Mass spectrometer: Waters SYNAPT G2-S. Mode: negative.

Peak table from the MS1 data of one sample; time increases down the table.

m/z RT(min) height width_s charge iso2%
268.0486 4.62 4.5e5 8 - -
697.9510 4.62 4.2e5 13 - -
926.9199 4.62 3.2e5 25 - -
690.9409 4.62 1.7e5 15 - -
689.9408 4.62 1.5e5 21 - -
695.9272 4.62 1.2e5 13 - -
542.0825 4.62 1.2e5 23 - -
120.0456 4.62 5.6e4 27 - -
576.8955 4.66 5.1e5 40 1 -
431.0180 4.66 3.8e5 18 - -
270.0425 4.66 3.2e5 21 - -
230.1029 4.66 3.1e5 13 - -
343.0342 4.66 2.8e5 13 - -
327.0447 4.66 1.8e5 15 - -
269.0619 4.66 1.8e5 10 - -
119.0507 4.66 1.4e5 13 - -
560.9164 4.66 1.2e5 29 - -
432.0292 4.66 9.3e4 16 - -
317.0848 4.69 4.9e5 8 - -
394.0710 4.69 4.3e5 6 - -
864.0985 4.69 4.0e5 8 - -
291.9585 4.69 3.8e5 26 - -
212.0731 4.69 2.7e5 19 - -
651.0959 4.69 2.0e5 18 - -
176.9225 4.69 1.6e5 30 - -
164.0461 4.69 1.5e5 10 - -
910.9589 4.69 1.3e5 23 - -
661.9972 4.69 1.1e5 21 - -
227.9973 4.69 7.6e4 15 - -
121.0289 4.69 6.5e4 12 - -
491.0466 4.73 2.5e5 21 - -
343.0384 4.73 2.4e5 34 - -
243.9958 4.73 1.3e5 15 - -
211.0246 4.73 8.3e4 10 - -
212.1935 4.73 7.7e4 15 - -
445.0512 4.73 6.6e4 12 - -
233.0844 4.76 5.0e5 16 - -
697.9584 4.76 4.1e5 17 - -
216.0017 4.76 2.5e5 40 - -
578.8950 4.76 1.3e5 27 - -
408.0848 4.79 5.7e5 10 - -
159.0655 4.79 3.6e5 8 - -
457.1050 4.79 1.5e5 17 - -
351.1123 4.79 1.3e5 19 - -
699.9409 4.79 9.1e4 17 - -
811.8875 4.79 9.1e4 21 - -
151.0754 4.79 5.2e4 10 - -
289.0012 4.83 4.2e5 21 - -
220.9929 4.83 3.4e5 19 - -
512.0107 4.83 1.6e5 19 - -
179.0340 4.83 1.3e5 13 - -
363.8820 4.83 1.2e5 26 - -
264.9839 4.83 9.6e4 17 - -
300.9966 4.83 8.2e4 15 - -
231.0328 4.86 5.7e5 23 - -
270.9897 4.86 4.1e5 15 - -
291.0175 4.86 3.1e5 17 - -
615.1231 4.86 2.3e5 9 - -
345.0531 4.86 1.7e5 11 - -
560.9268 4.86 1.4e5 25 - -
191.0279 4.86 1.4e5 13 - -
265.0740 4.86 7.3e4 13 - -
211.0603 4.86 6.0e4 12 - -
179.8816 4.86 5.3e4 36 - -
135.0445 4.89 3.6e5 19 1 -
541.9520 4.89 2.3e5 13 - -
241.0019 4.89 1.9e5 30 - -
134.0369 4.89 1.7e5 15 - -
178.0248 4.89 1.7e5 11 - -
168.0122 4.89 6.2e4 17 - -
230.0235 4.94 5.4e5 11 - -
309.0082 4.94 5.2e5 13 - -
229.0166 4.94 3.5e5 15 - -
247.9692 4.94 1.8e5 15 - -
149.0599 4.94 1.7e5 25 - -
394.9713 4.94 8.0e4 9 - -
133.0285 4.94 6.2e4 11 - -
362.0687 4.97 5.6e5 17 - -
430.0836 4.97 4.7e5 17 - -
166.0611 4.97 3.0e5 13 - -
181.0853 4.97 2.4e5 11 - -
172.0969 4.97 2.1e5 6 - -
482.0095 4.97 1.6e5 17 - -
329.0420 4.97 1.1e5 17 - -
461.8566 4.97 9.1e4 21 - -
303.0170 5.01 3.6e5 12 - -
223.0620 5.01 1.9e5 13 - -
557.1514 5.04 5.4e5 8 - -
800.1191 5.04 5.3e5 10 - -
545.0890 5.04 5.1e5 8 - -
541.1106 5.04 5.0e5 8 - -
611.0991 5.04 4.7e5 13 - -
587.1122 5.04 2.6e5 19 - -
409.0474 5.04 1.6e5 12 - -
121.0649 5.04 1.5e5 19 - -
325.0460 5.04 1.3e5 14 - -
380.0313 5.04 6.7e4 19 - -
331.9501 5.07 4.7e5 50 - -
388.0187 5.07 1.4e5 25 - -
278.1049 5.07 1.1e5 10 - -
513.0107 5.11 2.2e5 12 - -
210.0751 5.11 2.1e5 10 - -
204.0684 5.11 1.3e5 18 - -
220.0632 5.11 7.4e4 10 - -
170.0815 5.14 6.1e5 6 - -
287.1228 5.14 5.5e5 6 - -
266.9943 5.14 1.8e5 17 - -
430.0451 5.14 1.7e5 24 - -
347.9231 5.14 1.5e5 50 - -
442.1292 5.18 2.6e5 19 - -
150.0316 5.18 1.8e5 12 - -
137.0599 5.18 1.7e5 21 - -
192.9625 5.18 1.6e5 25 - -
615.1272 5.18 1.4e5 15 - -
561.1320 5.18 8.2e4 21 - -
264.0873 5.21 5.3e5 11 - -
251.1382 5.21 4.5e5 17 - -
334.0965 5.21 4.1e5 15 - -
632.1308 5.21 3.8e5 7 - -
403.1043 5.21 1.6e5 15 - -
243.0801 5.21 1.3e5 11 - -
167.0339 5.21 6.9e4 15 - -
655.1319 5.24 2.6e5 23 - -
290.9892 5.24 2.4e5 15 - -
221.0464 5.24 2.0e5 15 - -
193.0319 5.24 2.0e5 9 - -
348.0796 5.24 1.8e5 25 - -
545.1008 5.24 1.5e5 19 - -
163.0391 5.24 1.3e5 13 - -
181.0131 5.24 1.1e5 9 - -
236.9882 5.29 4.0e5 11 - -
287.0207 5.29 3.9e5 11 - -
379.0326 5.29 3.2e5 29 - -
343.0467 5.29 3.1e5 13 - -
290.1039 5.29 2.9e5 9 - -
226.0167 5.29 2.3e5 19 - -
571.1269 5.29 2.3e5 15 - -
219.0681 5.29 2.2e5 11 - -
353.0337 5.29 1.9e5 15 - -
557.0867 5.29 1.7e5 21 - -
312.0778 5.29 1.1e5 13 - -
390.1296 5.32 2.6e5 9 - -
215.0919 5.32 1.6e5 11 - -
252.0874 5.32 1.5e5 8 - -
259.1174 5.32 1.2e5 10 - -
368.0941 5.36 5.1e5 10 - -
254.0120 5.36 4.0e5 13 - -
377.1406 5.36 3.6e5 34 - -
411.0866 5.36 3.5e5 10 - -
375.0386 5.36 3.5e5 6 - -
369.0269 5.36 2.7e5 12 - -
408.0633 5.36 2.3e5 25 - -
624.0951 5.36 1.7e5 21 - -
313.0772 5.36 1.6e5 8 - -
196.0063 5.36 1.6e5 23 - -
380.0513 5.36 1.6e5 18 - -
339.0635 5.36 1.5e5 15 - -
270.0084 5.36 1.5e5 27 - -
566.1511 5.36 1.4e5 12 - -
358.1212 5.36 1.3e5 12 - -
639.1739 5.36 9.6e4 15 - -
367.0123 5.36 7.8e4 8 - -
311.0724 5.39 5.0e5 35 - -
325.0371 5.39 4.1e5 8 - -
363.1632 5.39 4.0e5 14 - -
344.1785 5.39 3.4e5 8 - -
195.0628 5.39 2.8e5 8 - -
373.1075 5.39 2.7e5 13 - -
316.0009 5.39 2.7e5 13 - -
325.0939 5.39 2.5e5 13 - -
387.1276 5.39 2.4e5 21 - -
445.1950 5.39 1.8e5 8 - -
318.0612 5.39 1.8e5 10 - -
427.1903 5.39 1.5e5 8 - -
410.1033 5.39 1.4e5 15 - -
529.2529 5.39 1.1e5 10 - -
651.1826 5.39 1.1e5 11 - -
249.0792 5.39 9.9e4 10 - -
265.0735 5.42 3.8e5 14 - -
269.0147 5.42 1.4e5 14 - -
527.2403 5.42 1.3e5 12 - -
216.9093 5.42 1.2e5 35 - -
230.0151 5.42 9.6e4 24 - -
304.0836 5.46 5.1e5 16 - -
288.0882 5.46 3.5e5 8 - -
309.0959 5.46 3.3e5 19 - -
207.0679 5.46 2.1e5 12 - -
343.1352 5.49 4.9e5 12 - -
638.1579 5.49 4.7e5 8 - -
241.1186 5.49 3.8e5 16 - -
258.1322 5.49 3.3e5 21 - -
537.1823 5.49 2.7e5 13 - -
268.0259 5.49 2.3e5 10 - -
783.2225 5.53 4.0e5 10 - -
685.0792 5.53 3.6e5 8 - -
233.0108 5.53 3.3e5 15 - -
292.1186 5.53 3.0e5 8 - -
259.0236 5.53 2.8e5 8 - -
231.0680 5.53 2.6e5 13 - -
315.9902 5.53 1.8e5 15 - -
